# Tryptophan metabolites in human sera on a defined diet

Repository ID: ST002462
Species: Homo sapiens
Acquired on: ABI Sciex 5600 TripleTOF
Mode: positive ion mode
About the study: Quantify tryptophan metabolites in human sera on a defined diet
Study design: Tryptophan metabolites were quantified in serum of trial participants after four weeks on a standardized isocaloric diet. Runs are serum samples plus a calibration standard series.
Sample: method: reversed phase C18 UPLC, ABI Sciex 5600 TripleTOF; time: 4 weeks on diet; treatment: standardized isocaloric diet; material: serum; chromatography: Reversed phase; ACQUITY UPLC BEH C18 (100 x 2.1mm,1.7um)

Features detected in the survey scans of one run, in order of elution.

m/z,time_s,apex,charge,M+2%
234.969,232,5.7e1,-,-
172.008,232,5.4e1,-,-
257.273,232,4.6e1,-,-
82.019,232,4.4e1,-,-
113.142,232,3.9e1,-,-
99.956,232,3.7e1,-,-
69.037,232,3.4e1,-,-
210.945,235,3.8e2,-,-
236.967,235,3.2e2,-,-
110.069,235,2.3e2,-,-
341.129,235,2.3e2,-,-
151.125,235,2.3e2,-,-
149.106,235,2.3e2,-,-
177.965,235,2.2e2,-,-
225.280,235,1.8e2,-,-
259.132,235,1.7e2,-,-
261.159,235,1.6e2,-,-
309.872,235,1.6e2,-,-
124.096,235,1.5e2,-,-
239.261,235,1.4e2,-,-
172.113,235,1.4e2,-,-
279.189,235,1.3e2,-,-
154.982,235,1.3e2,-,-
144.078,235,1.3e2,-,-
113.044,235,1.2e2,-,-
102.099,235,1.2e2,-,-
145.967,235,1.0e2,-,-
104.017,235,9.4e1,-,-
122.974,235,9.3e1,-,-
135.129,235,8.4e1,-,-
198.094,235,7.9e1,-,-
167.084,235,7.8e1,-,-
137.999,235,7.0e1,-,-
168.117,235,6.3e1,-,-
109.036,235,5.9e1,-,-
144.995,235,5.8e1,-,-
142.951,235,5.3e1,-,-
146.072,237,4.6e2,-,-
60.084,237,3.3e2,-,-
205.108,237,1.4e2,-,-
94.973,237,1.4e2,-,-
154.101,237,8.0e1,-,-
94.072,237,7.3e1,-,-
115.062,237,6.5e1,-,-
185.112,237,6.1e1,-,-
122.071,237,5.5e1,-,-
85.001,237,3.9e1,-,-
111.125,237,3.3e1,-,-
391.328,239,4.7e2,1,-
353.356,239,3.6e2,-,-
156.980,239,3.2e2,-,-
126.970,239,2.7e2,-,-
371.144,239,2.4e2,-,-
136.934,239,1.9e2,-,-
126.065,239,1.8e2,-,-
161.986,239,1.7e2,-,-
193.939,239,1.7e2,-,-
141.001,239,1.6e2,-,-
270.308,239,1.5e2,-,-
84.050,239,1.4e2,-,-
230.164,239,1.3e2,-,-
180.083,239,1.2e2,-,-
61.011,239,1.2e2,-,-
186.131,239,1.1e2,-,-
193.142,239,1.0e2,-,-
85.946,239,9.6e1,-,-
87.949,239,9.1e1,-,-
163.126,239,8.5e1,-,-
70.996,239,7.5e1,-,-
159.129,239,7.5e1,-,-
253.205,239,7.1e1,-,-
88.082,239,7.0e1,-,-
198.129,239,6.3e1,-,-
83.055,239,5.4e1,-,-
149.074,242,4.2e1,-,-
128.981,244,2.2e2,-,-
159.978,244,1.9e2,-,-
135.957,244,1.5e2,-,-
131.979,244,1.4e2,-,-
132.076,244,1.4e2,-,-
118.950,244,1.3e2,-,-
110.016,244,1.2e2,-,-
197.935,244,1.2e2,-,-
358.239,244,1.2e2,-,-
108.053,244,1.1e2,-,-
225.096,244,9.1e1,-,-
221.175,244,9.1e1,-,-
164.937,244,8.8e1,-,-
255.258,244,8.5e1,-,-
132.976,244,7.9e1,-,-
288.931,244,7.8e1,-,-
179.087,244,7.7e1,-,-
124.050,244,7.6e1,-,-
168.121,244,7.4e1,-,-
172.149,244,7.0e1,-,-
169.068,244,6.9e1,-,-
101.947,244,6.9e1,-,-
125.106,244,5.7e1,-,-
243.150,244,4.8e1,-,-
130.019,244,4.3e1,-,-
